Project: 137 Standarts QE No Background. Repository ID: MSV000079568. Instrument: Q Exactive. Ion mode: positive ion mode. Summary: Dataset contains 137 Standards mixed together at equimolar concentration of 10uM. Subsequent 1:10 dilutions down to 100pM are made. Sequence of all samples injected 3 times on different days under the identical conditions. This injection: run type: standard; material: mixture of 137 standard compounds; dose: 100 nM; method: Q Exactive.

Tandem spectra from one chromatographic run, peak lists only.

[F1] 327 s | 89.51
DOMINANT: 87.0046. MAJOR: 77.9994. MINOR: 75.4967.

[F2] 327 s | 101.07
DOMINANT: 83.0498. MINOR: 84.0897; 89.0026; 101.0715. TRACE: 98.0078.

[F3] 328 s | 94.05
DOMINANT: 80.0350; 82.0144. MAJOR: 92.0003. MINOR: 77.0297.

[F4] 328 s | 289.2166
DOMINANT: 97.0653; 109.0651; 289.2164. MINOR: 253.1958; 271.2060; 285.9262. TRACE: 86.1059; 130.8277; 133.0038; 171.0145.

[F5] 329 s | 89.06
DOMINANT: 87.0047. MAJOR: 77.9994.

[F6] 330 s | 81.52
DOMINANT: 79.0185; 79.0549.

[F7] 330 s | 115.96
DOMINANT: 75.0268; 93.0372. MAJOR: 92.9486. MINOR: 88.0763; 92.9995; 98.0689; 98.9623.

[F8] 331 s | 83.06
DOMINANT: 83.0610. MAJOR: 80.0350.

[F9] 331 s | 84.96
DOMINANT: 84.9603. TRACE: 82.4769.

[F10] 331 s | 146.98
DOMINANT: 123.9647. MINOR: 84.9604; 105.9542.

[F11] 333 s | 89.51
DOMINANT: 87.0047. MAJOR: 77.9995. MINOR: 75.4968.

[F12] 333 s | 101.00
DOMINANT: 83.0498. MAJOR: 89.0024. MINOR: 84.0895; 98.0076.

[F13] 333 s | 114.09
DOMINANT: 90.9483; 114.0918. MINOR: 79.0551. TRACE: 91.0016; 91.0580; 96.0814; 108.9584.

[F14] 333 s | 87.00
DOMINANT: 85.0074. MINOR: 77.9995.

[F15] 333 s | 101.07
DOMINANT: 83.0499. MINOR: 84.0897; 89.0025; 90.0013; 98.0078; 101.0714.

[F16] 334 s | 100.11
DOMINANT: 83.0862. MAJOR: 86.0043; 89.0026; 100.1126. MINOR: 76.9989; 82.0740; 88.0048; 95.0095; 97.0103; 98.0078.

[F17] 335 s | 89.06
DOMINANT: 87.0047. MAJOR: 77.9995. TRACE: 86.0074.

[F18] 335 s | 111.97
DOMINANT: 89.0026. MAJOR: 88.9531; 98.0077. MINOR: 88.0052; 111.9687.

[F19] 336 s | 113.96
DOMINANT: 90.9483. MINOR: 79.0548; 108.9586. TRACE: 91.0014; 91.0580; 96.0812.

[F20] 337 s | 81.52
DOMINANT: 79.0186; 79.0549.

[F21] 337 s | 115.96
DOMINANT: 75.0268; 93.0373. MAJOR: 92.9488. MINOR: 88.0763. TRACE: 98.0688.

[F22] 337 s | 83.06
DOMINANT: 83.0610. MAJOR: 80.0352.

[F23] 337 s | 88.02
DOMINANT: 86.0076. MAJOR: 77.0018; 88.0221. MINOR: 85.0074. TRACE: 84.8928; 84.8988.

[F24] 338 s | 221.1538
DOMINANT: 163.1119. MINOR: 145.1014; 221.1539. TRACE: 203.1435.

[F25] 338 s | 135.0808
DOMINANT: 107.0860. MAJOR: 79.0550; 93.0706; 107.0496; 135.0807. MINOR: 89.0601; 91.0550; 95.0497.

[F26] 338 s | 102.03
DOMINANT: 79.0186. MAJOR: 88.0238.

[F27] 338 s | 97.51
DOMINANT: 86.0074. MAJOR: 77.0019. MINOR: 79.0550; 90.9483.

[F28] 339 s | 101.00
DOMINANT: 83.0498. MAJOR: 89.0027; 98.0077.

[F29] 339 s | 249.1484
DOMINANT: 145.1013; 161.0961; 173.0966; 191.1067; 231.1384; 249.1484. MAJOR: 81.0706; 93.0705; 107.0861; 119.0857; 123.0808; 133.1016; 143.0856; 149.0963; 150.0675; 163.1117; 185.1328; 189.1274; 203.1434; 213.1277. MINOR: 95.0497; 95.0860; 97.0651; 105.0704; 109.0649; 121.1016; 131.0856; 147.0803; 147.1177; 157.1015; 159.1175; 161.1326; 171.1171; 175.1486; 179.1071; 221.1530.

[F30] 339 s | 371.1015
DOMINANT: 91.0579; 285.0098. MINOR: 268.9789; 355.0704.

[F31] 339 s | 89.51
DOMINANT: 87.0047. MAJOR: 77.9994. MINOR: 75.4967.

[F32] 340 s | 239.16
DOMINANT: 163.1119. MINOR: 145.1012; 221.1533; 239.1630. TRACE: 203.1432.

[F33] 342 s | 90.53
DOMINANT: 88.0048. MAJOR: 79.0186. TRACE: 84.9464; 87.0048.

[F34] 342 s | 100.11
DOMINANT: 83.0862; 89.0027. MAJOR: 86.0043; 88.0049; 98.0078; 100.1125. MINOR: 76.9989; 82.0740; 97.0102.

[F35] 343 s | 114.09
DOMINANT: 90.9483; 114.0917. MINOR: 79.0549; 108.9590. TRACE: 91.0018; 91.0579; 96.0813.

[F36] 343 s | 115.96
DOMINANT: 75.0268; 92.9486; 93.0372. MINOR: 81.9723; 83.0041; 83.9945; 88.0766.

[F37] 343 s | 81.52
DOMINANT: 79.0185; 79.0549.

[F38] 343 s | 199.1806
DOMINANT: 100.0762; 111.1174; 199.1810. MAJOR: 83.0864. MINOR: 81.0707; 95.0863; 97.1019; 107.0863; 109.1018; 121.1020; 156.1040; 163.1483. TRACE: 174.9644.

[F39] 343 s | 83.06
DOMINANT: 83.0610. MINOR: 80.0350.

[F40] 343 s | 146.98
DOMINANT: 123.9647. MINOR: 84.9603; 105.9542.
